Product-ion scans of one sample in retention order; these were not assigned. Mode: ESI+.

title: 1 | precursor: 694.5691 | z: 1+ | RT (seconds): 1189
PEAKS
186.0615 / 14
185.0339 / 29
184.0527 / 100

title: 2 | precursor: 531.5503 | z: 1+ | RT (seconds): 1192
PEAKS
289.3248 / 23
271.3143 / 100
259.3141 / 13
105.0012 / 4

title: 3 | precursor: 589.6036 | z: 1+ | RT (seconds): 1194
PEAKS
572.5497 / 5
571.7556 / 16
561.1253 / 3
553.6318 / 8
534.0638 / 2
533.2656 / 10
531.4939 / 100
513.5280 / 67
511.7465 / 4
475.9438 / 7
339.3326 / 2
334.2645 / 6
283.1710 / 4
282.0856 / 3
251.2956 / 50
163.1435 / 5

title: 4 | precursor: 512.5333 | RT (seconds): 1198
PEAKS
512.5327 / 9
495.5273 / 9
294.3164 / 3
289.3248 / 100
288.3192 / 8
271.3140 / 52
270.3079 / 19
259.3140 / 3
258.3065 / 3
242.2494 / 4
184.0721 / 4
129.9546 / 3
121.1000 / 3

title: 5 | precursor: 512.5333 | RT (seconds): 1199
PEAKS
495.4841 / 75
483.4602 / 11
289.3017 / 43
271.2803 / 100
270.2904 / 2
259.2750 / 4
242.2592 / 4

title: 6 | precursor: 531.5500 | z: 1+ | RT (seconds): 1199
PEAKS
289.3252 / 22
285.1716 / 3
271.3144 / 100
259.3145 / 10
250.3146 / 3
209.8966 / 3
200.1603 / 3
190.1375 / 3
110.1095 / 3
105.0013 / 5
100.8551 / 3

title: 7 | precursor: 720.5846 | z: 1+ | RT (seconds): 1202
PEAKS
186.0790 / 11
185.0782 / 26
184.0747 / 100
184.0509 / 2

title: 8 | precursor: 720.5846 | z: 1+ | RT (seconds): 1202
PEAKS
186.0496 / 14
185.0402 / 29
184.0275 / 100

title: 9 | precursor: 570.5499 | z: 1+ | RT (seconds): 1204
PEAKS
514.5899 / 2
496.5252 / 11
328.3487 / 14
272.3011 / 100
271.3308 / 6
254.2840 / 19
225.1729 / 50
207.1935 / 3
172.1812 / 3
153.1539 / 3
149.1581 / 6
137.0958 / 5
135.0669 / 10
125.1209 / 3
123.0874 / 5
121.0315 / 4

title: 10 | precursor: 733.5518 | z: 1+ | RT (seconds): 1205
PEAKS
733.5533 / 7
690.5111 / 24
610.5441 / 3
592.5334 / 80
570.5514 / 82
448.2846 / 7
419.2192 / 3
401.2092 / 4
272.2982 / 3
225.2229 / 3
185.0783 / 2
184.0746 / 14
164.0095 / 100
145.9988 / 5
120.9669 / 49

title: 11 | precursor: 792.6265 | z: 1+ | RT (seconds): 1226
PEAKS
774.7906 / 8
749.4828 / 5
734.6257 / 80
733.6102 / 16
652.2790 / 2
651.6170 / 100
650.9199 / 6
607.5833 / 22
606.3398 / 3
184.1289 / 22

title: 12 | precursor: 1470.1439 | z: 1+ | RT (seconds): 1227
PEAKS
1411.1855 / 5
919.6324 / 4
918.6661 / 7
917.6298 / 4
750.6490 / 10
749.6561 / 14
748.6010 / 9
736.6411 / 52
735.6711 / 100
734.6545 / 68

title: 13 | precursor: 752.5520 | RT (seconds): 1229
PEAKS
734.5184 / 62
732.7016 / 2
709.5438 / 18
693.5700 / 6
611.5726 / 8
392.3108 / 22
391.3013 / 39
390.2634 / 28
389.2934 / 42
388.3009 / 44
387.3180 / 30
366.2783 / 46
365.2744 / 100
364.3063 / 69
363.4290 / 8
362.3654 / 11
361.2939 / 7
266.3270 / 4

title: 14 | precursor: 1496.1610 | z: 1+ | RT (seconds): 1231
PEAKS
1437.0808 / 12
945.6614 / 5
944.6581 / 5
918.6902 / 6
917.6246 / 4
776.6024 / 8
775.5944 / 12
774.6107 / 8
762.5555 / 52
761.5751 / 100
760.5528 / 58
750.5765 / 7
749.5702 / 13
748.5520 / 9
736.5354 / 44
735.5968 / 88
734.6864 / 60
733.9209 / 4

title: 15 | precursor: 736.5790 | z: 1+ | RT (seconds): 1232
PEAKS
186.0788 / 11
185.0780 / 25
184.0744 / 100

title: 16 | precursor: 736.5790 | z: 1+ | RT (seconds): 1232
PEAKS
186.0494 / 12
185.0405 / 30
184.0188 / 100

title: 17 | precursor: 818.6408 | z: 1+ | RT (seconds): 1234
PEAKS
760.6919 / 70
760.0035 / 8
758.6454 / 3
677.5895 / 24
633.7266 / 6
632.7350 / 2
578.4393 / 20
480.3914 / 4
184.0745 / 100

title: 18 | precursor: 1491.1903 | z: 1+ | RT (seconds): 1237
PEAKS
943.6703 / 100
943.0598 / 21
884.5145 / 2
774.5753 / 10
761.5427 / 3
760.5435 / 91
745.5906 / 4
731.6230 / 57
731.0140 / 11

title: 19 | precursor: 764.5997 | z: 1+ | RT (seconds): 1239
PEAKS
187.0824 / 11
186.0789 / 47
185.0781 / 45
184.0745 / 100
184.0542 / 3
125.0006 / 2

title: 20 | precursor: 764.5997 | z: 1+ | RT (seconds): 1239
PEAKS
187.0210 / 11
186.0242 / 43
185.0458 / 49
184.0272 / 100

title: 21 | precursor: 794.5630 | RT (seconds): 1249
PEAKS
653.5471 / 100
652.5740 / 22
651.6002 / 9
184.0097 / 28

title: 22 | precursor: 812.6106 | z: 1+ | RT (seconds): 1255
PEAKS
753.5494 / 8
752.5928 / 34
751.6921 / 9
628.5902 / 5
186.1023 / 3
185.0371 / 16
184.0507 / 100

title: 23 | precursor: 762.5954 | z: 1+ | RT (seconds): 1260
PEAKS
719.5608 / 7
718.5277 / 2
506.3545 / 5
480.2237 / 3
378.3097 / 2
186.0416 / 7
185.0359 / 24
184.0602 / 100

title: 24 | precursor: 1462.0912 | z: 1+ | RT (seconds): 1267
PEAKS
1423.3868 / 7
1133.6226 / 7
984.9314 / 6
923.7297 / 6
905.8118 / 2
762.7078 / 29
744.5506 / 100
732.4655 / 14
728.5280 / 9
718.7531 / 12
718.1476 / 8
603.7833 / 35
602.7710 / 4
581.4380 / 6
577.6111 / 76

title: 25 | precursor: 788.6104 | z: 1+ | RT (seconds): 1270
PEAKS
745.5458 / 2
506.2881 / 6
441.3527 / 2
186.0658 / 7
185.0806 / 27
184.0497 / 100

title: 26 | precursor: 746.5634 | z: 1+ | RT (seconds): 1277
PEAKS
605.5443 / 76
604.5417 / 12
603.5370 / 6
438.2895 / 2
309.2996 / 3
267.2601 / 4
266.2576 / 7
265.2519 / 7
248.2451 / 2
186.0775 / 3
185.0780 / 8
184.0744 / 100
176.9932 / 3
135.1173 / 4
109.1011 / 3
97.1012 / 4
95.0857 / 5

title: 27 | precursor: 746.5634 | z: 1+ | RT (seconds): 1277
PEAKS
605.5895 / 100
604.7744 / 18
603.5540 / 11
184.0735 / 2

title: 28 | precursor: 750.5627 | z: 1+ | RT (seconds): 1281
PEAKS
186.0791 / 9
185.0782 / 24
184.0746 / 100

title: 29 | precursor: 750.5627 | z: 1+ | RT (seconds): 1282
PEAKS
707.4991 / 9
706.5656 / 9
663.4591 / 10
626.5320 / 11
625.5925 / 8
608.5258 / 2
392.2753 / 6
390.3029 / 3
387.3147 / 2
364.2566 / 3
186.0312 / 6
185.0231 / 26
183.9988 / 100

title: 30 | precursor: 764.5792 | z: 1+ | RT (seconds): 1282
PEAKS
746.5454 / 17
663.5639 / 3
623.7230 / 3
404.3102 / 17
387.2971 / 54
378.2723 / 100
361.2792 / 6
184.0785 / 2

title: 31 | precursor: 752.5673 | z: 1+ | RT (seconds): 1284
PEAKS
734.5526 / 22
709.5645 / 3
708.5968 / 2
693.5343 / 4
665.5770 / 2
611.5623 / 58
610.7810 / 4
390.3013 / 100
389.3523 / 24
364.2865 / 37
363.3204 / 32
266.3351 / 2
184.0935 / 4

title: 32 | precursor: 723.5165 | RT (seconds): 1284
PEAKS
713.1599 / 6
680.4744 / 6
625.5200 / 100
608.3994 / 14
603.5385 / 81
599.5025 / 40
577.5219 / 17
552.3421 / 8
441.2438 / 7
386.1206 / 6
292.2397 / 6
187.0824 / 7
186.0787 / 38
185.0779 / 26
184.0741 / 62
146.9826 / 52
133.0869 / 7
120.9667 / 20

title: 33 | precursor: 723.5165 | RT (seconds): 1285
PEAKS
706.3856 / 18
680.6366 / 8
679.6259 / 2
665.6752 / 3
664.2956 / 57
625.5140 / 100
608.5049 / 3
603.5316 / 15
599.5930 / 57
577.6677 / 3
576.9484 / 2
415.1223 / 2
186.1773 / 5
184.9948 / 6
184.0162 / 11

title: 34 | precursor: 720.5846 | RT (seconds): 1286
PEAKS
720.5867 / 6
186.0788 / 10
185.0779 / 23
184.0744 / 100

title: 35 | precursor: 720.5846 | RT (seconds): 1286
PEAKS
579.5915 / 4
480.3795 / 5
479.4402 / 4
186.0840 / 13
185.0722 / 30
184.0849 / 100

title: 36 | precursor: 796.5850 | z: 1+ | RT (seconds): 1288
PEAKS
738.1218 / 86
737.5074 / 100
655.6212 / 10
654.6586 / 4
615.6664 / 3
613.5846 / 26
184.0545 / 16

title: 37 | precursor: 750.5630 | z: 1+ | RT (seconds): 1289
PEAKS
186.0789 / 11
185.0779 / 26
184.0744 / 100

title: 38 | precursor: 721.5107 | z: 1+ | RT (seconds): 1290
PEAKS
551.3325 / 4
528.3825 / 2
308.1100 / 2
291.2321 / 6
247.2051 / 3
225.0290 / 2
199.1994 / 2
187.0821 / 11
186.0786 / 51
185.0779 / 44
184.0742 / 100
133.0856 / 6
94.8562 / 2

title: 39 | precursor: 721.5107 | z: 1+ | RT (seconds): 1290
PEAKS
705.5604 / 100
704.4695 / 8
679.5256 / 16
664.3586 / 4
663.5385 / 51
661.5504 / 5
617.5724 / 6
598.4886 / 5
581.5358 / 6
579.3766 / 4
484.5229 / 4
423.2955 / 7
364.3345 / 4
265.0804 / 5
187.0914 / 10
186.0563 / 35
185.1680 / 35
184.1040 / 57

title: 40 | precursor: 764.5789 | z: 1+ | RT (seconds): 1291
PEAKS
387.2913 / 37
378.2787 / 6
361.2771 / 3
359.2599 / 7
280.3011 / 4
186.0791 / 6
185.0780 / 14
184.0743 / 100
147.1184 / 2
146.9824 / 5
121.1019 / 3
119.0861 / 3
109.1018 / 3
107.0863 / 3
102.1282 / 29
95.0857 / 4
93.0705 / 4
91.0548 / 2

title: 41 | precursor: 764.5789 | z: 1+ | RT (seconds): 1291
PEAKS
746.5256 / 27
742.7848 / 3
735.7872 / 2
735.1144 / 3
734.4078 / 5
663.3609 / 4
640.5941 / 20
623.6919 / 6
603.6182 / 4
406.3629 / 41
404.3491 / 15
392.3608 / 5
387.3293 / 63
378.3365 / 100
377.6935 / 6
359.2988 / 11
185.1585 / 4
184.0787 / 33

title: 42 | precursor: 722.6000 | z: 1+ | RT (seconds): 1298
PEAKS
186.0788 / 11
185.0780 / 26
184.0744 / 100

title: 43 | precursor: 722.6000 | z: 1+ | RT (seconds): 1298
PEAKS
186.0099 / 13
185.0248 / 29
184.0180 / 100

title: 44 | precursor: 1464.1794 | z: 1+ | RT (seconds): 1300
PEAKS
1405.0128 / 4
927.6484 / 9
903.7585 / 3
903.1364 / 2
758.6860 / 11
744.6682 / 63
743.9500 / 10
742.7048 / 3
734.6815 / 10
720.6182 / 100

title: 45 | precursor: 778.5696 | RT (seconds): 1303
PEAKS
760.5627 / 45
759.7480 / 5
735.4517 / 3
637.5193 / 6
394.2863 / 58
393.3089 / 100
392.3001 / 71
391.3888 / 3
390.2725 / 73
389.3176 / 35
387.2519 / 27
386.2820 / 35
385.3135 / 22
295.3389 / 2
294.3243 / 2

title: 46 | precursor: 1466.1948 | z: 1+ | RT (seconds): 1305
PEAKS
1407.2380 / 7
929.6217 / 9
903.7473 / 7
760.5936 / 13
747.2388 / 4
746.5570 / 100
734.7137 / 13
734.0858 / 2
720.5897 / 89
719.9717 / 8

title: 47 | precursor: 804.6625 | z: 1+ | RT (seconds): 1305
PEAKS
786.5269 / 14
762.5852 / 9
761.4149 / 82
746.6617 / 15
745.5320 / 100
744.6316 / 8
681.6113 / 7
664.7140 / 9
663.6190 / 84
619.5469 / 31
605.6084 / 14
420.3046 / 20
419.3188 / 37
418.4113 / 32
387.3125 / 5
386.3130 / 11
385.2711 / 9
184.0519 / 8

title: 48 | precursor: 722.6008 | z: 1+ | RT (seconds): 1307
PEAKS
186.0791 / 13
185.0782 / 26
184.0745 / 100

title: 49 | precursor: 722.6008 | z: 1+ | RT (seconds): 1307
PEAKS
705.5615 / 8
186.0803 / 15
185.0591 / 31
184.0247 / 100

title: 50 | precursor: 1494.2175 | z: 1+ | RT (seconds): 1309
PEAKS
1435.2788 / 6
931.6450 / 5
930.6642 / 6
929.7466 / 3
762.6554 / 9
761.6458 / 14
760.6880 / 9
748.6106 / 51
747.6195 / 100
746.6104 / 60

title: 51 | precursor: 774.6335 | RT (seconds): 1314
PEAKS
731.4872 / 19
633.5310 / 3
186.0389 / 5
185.0497 / 17
184.0634 / 100

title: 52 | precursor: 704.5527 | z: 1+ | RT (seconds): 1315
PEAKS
686.5438 / 4
391.2817 / 3
366.2685 / 6
365.2664 / 12
364.2628 / 7
341.2977 / 61
340.2947 / 100
339.2914 / 52
315.2824 / 7
314.2796 / 14
313.2755 / 9
268.2918 / 4
267.2892 / 11
266.2853 / 9
266.2581 / 3
184.0742 / 17
97.1018 / 4
95.0860 / 4

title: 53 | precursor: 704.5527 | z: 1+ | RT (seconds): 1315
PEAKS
687.2007 / 3
686.5761 / 42
685.6972 / 2
563.5439 / 2
392.3218 / 11
391.3261 / 18
390.3234 / 11
366.2875 / 60
365.3014 / 100
364.3103 / 67
341.3446 / 24
340.3302 / 33
339.3362 / 20
314.3665 / 3
313.2996 / 3

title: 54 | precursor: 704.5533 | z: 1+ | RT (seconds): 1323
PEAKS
686.5419 / 26
563.5311 / 100
394.2937 / 8
393.3101 / 12
392.3055 / 8
391.3223 / 4
366.2794 / 39
365.2866 / 62
364.2778 / 41
341.3205 / 13
340.3311 / 22
339.3285 / 15
313.3387 / 2
312.2752 / 3

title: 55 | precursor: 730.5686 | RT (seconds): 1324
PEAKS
712.5556 / 5
392.2856 / 8
391.2830 / 13
390.2790 / 9
341.2979 / 58
340.2949 / 100
339.2916 / 61
323.9950 / 2
311.3134 / 2
294.3066 / 4
293.3046 / 8
292.3022 / 5
266.2562 / 2
265.2532 / 2
184.0743 / 13
135.1168 / 3
95.0856 / 3

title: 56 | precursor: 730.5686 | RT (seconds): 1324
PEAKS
730.5682 / 2
712.6124 / 30
711.8212 / 4
589.6705 / 3
392.3058 / 63
391.3012 / 100
390.2876 / 63
341.3093 / 18
340.3427 / 24
339.3161 / 18

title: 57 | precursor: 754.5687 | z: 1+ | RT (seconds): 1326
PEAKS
736.6270 / 34
735.7525 / 4
711.5385 / 5
710.7526 / 2
695.5062 / 7
613.5663 / 9
394.3217 / 64
393.3379 / 100
392.3286 / 70
363.3255 / 18
362.2927 / 29
361.2954 / 16
295.3307 / 2
294.3519 / 2

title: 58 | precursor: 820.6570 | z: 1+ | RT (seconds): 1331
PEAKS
802.6674 / 3
762.5579 / 100
761.6235 / 24
760.8560 / 2
679.4725 / 7
635.6840 / 6
184.0045 / 14

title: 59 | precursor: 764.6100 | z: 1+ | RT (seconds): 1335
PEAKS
186.0788 / 10
185.0781 / 25
184.0744 / 100

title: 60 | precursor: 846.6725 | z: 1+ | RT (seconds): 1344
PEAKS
788.6378 / 44
787.6741 / 8
786.6904 / 6
705.6622 / 56
704.9568 / 4
661.6500 / 100

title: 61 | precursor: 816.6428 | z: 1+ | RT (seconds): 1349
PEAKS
773.4815 / 6
772.5662 / 6
756.5815 / 3
534.2971 / 2
506.2650 / 3
185.9683 / 4
184.9740 / 17
183.9569 / 100

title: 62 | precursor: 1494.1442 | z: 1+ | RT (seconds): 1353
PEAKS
1396.4000 / 5
774.8990 / 6
760.5421 / 10
748.5375 / 46
747.5977 / 100
746.5580 / 61
734.7460 / 37
683.6045 / 4
607.6367 / 44
606.6354 / 66
605.4650 / 31

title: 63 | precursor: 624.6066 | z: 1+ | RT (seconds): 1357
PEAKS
607.3018 / 11
606.6039 / 10
568.2663 / 10
567.4073 / 4
566.5273 / 100
553.4813 / 4
548.6132 / 33
546.5021 / 4
537.6026 / 6
513.5084 / 3
458.5487 / 3
340.4185 / 7
338.3285 / 7
312.3881 / 4
300.3571 / 3
283.2054 / 7
266.2016 / 5
238.1878 / 3

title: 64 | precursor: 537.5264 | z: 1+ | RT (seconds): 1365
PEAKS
519.7321 / 15
504.1135 / 4
477.3304 / 3
309.3449 / 3
297.2460 / 15
282.2601 / 17
281.2788 / 100
263.3273 / 13
257.2420 / 2
239.2072 / 13
183.1573 / 6
179.1967 / 3
155.0426 / 11
141.1142 / 6
127.0793 / 8
123.1141 / 3
113.0592 / 4
99.1224 / 3

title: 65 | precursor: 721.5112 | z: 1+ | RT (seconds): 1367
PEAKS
703.8085 / 6
702.5938 / 5
663.6450 / 3
661.4143 / 4
623.5000 / 86
601.5748 / 34
597.6324 / 7
583.7006 / 3
580.5280 / 79
579.6077 / 15
578.5918 / 12
575.4759 / 4
481.3677 / 19
467.1912 / 6
437.1794 / 5
279.2008 / 3
184.9894 / 15
184.0487 / 100

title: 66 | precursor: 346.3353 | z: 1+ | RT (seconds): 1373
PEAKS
290.3073 / 4
272.3272 / 100
253.3000 / 11
163.1790 / 5
158.1889 / 7
149.0923 / 14
136.1373 / 7
135.0938 / 25
125.1644 / 5
123.1537 / 4
121.1011 / 22
111.0504 / 6
109.1212 / 5
107.0863 / 5
100.1074 / 5
98.0903 / 6
95.0884 / 10
93.0629 / 5

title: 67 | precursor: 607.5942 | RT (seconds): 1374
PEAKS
551.3321 / 67
527.2075 / 3
495.3360 / 3
495.2689 / 100
439.2058 / 10
420.1042 / 3
389.3932 / 3
356.9917 / 3
323.9895 / 4
251.8117 / 2
251.2586 / 5
192.0657 / 3
180.8463 / 3
138.8320 / 2
124.1208 / 3
109.1015 / 4
109.0950 / 3
95.0862 / 7

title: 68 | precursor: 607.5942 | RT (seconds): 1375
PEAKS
590.5582 / 58
589.6556 / 10
572.5644 / 79
571.5957 / 8
570.7009 / 3
551.2667 / 100
495.2858 / 16
348.3428 / 22
347.3456 / 24
346.3311 / 11
342.3927 / 5
341.4005 / 2
302.3011 / 2
301.2654 / 24
300.2460 / 27
299.2268 / 18

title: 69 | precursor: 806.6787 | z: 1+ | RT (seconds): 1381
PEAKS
788.5863 / 20
763.4665 / 2
665.6079 / 8
497.4109 / 3
422.3038 / 7
421.3182 / 13
420.3303 / 9
418.3442 / 4
415.2886 / 58
392.2650 / 100
389.3513 / 2
387.2723 / 3
386.3514 / 4
385.3132 / 3
294.2648 / 4

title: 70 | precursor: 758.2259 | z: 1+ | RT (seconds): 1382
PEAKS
475.0059 / 6
429.0911 / 13
415.0392 / 46
359.0306 / 77
355.0720 / 37
344.9786 / 21
341.0197 / 29
299.0636 / 100
285.0113 / 15
281.0529 / 39
239.0964 / 27
225.0443 / 29
221.0857 / 32
184.0745 / 27
167.0564 / 25
164.0094 / 5
149.0458 / 52
91.0579 / 9

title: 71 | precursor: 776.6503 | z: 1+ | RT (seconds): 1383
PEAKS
733.5292 / 100
653.5682 / 5
635.5607 / 11
483.3314 / 4
465.3718 / 2
414.2864 / 7
186.0558 / 5
185.0225 / 17
184.0021 / 83

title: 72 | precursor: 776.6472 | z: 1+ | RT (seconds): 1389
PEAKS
733.5616 / 2
186.0897 / 7
185.0490 / 25
184.0542 / 100

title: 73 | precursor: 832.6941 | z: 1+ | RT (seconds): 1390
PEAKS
774.5436 / 100
750.5256 / 7
691.5703 / 13
680.1100 / 4
650.9567 / 6
647.5992 / 4
527.9910 / 4
415.3224 / 15
354.3688 / 4
324.8395 / 5
314.8517 / 5
246.7652 / 4
185.0776 / 8
184.0747 / 85
164.0089 / 8
131.8438 / 5
120.9671 / 4
102.1286 / 4

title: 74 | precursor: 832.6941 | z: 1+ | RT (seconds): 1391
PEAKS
815.7131 / 4
814.8690 / 10
789.6378 / 5
775.5985 / 17
774.6752 / 100
773.9138 / 22
772.6339 / 6
769.7143 / 7
750.6879 / 10
731.6334 / 81
730.5670 / 31
692.3431 / 7
691.6858 / 25
647.7384 / 23
549.4012 / 4
525.4669 / 4
446.4949 / 7
415.4321 / 6

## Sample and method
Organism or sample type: Homo sapiens
Mass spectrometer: LTQ Orbitrap Velos
Strain: HEK293T
Treatment: viral protein E plasmid
Material: cells
Time: 48 h
Title: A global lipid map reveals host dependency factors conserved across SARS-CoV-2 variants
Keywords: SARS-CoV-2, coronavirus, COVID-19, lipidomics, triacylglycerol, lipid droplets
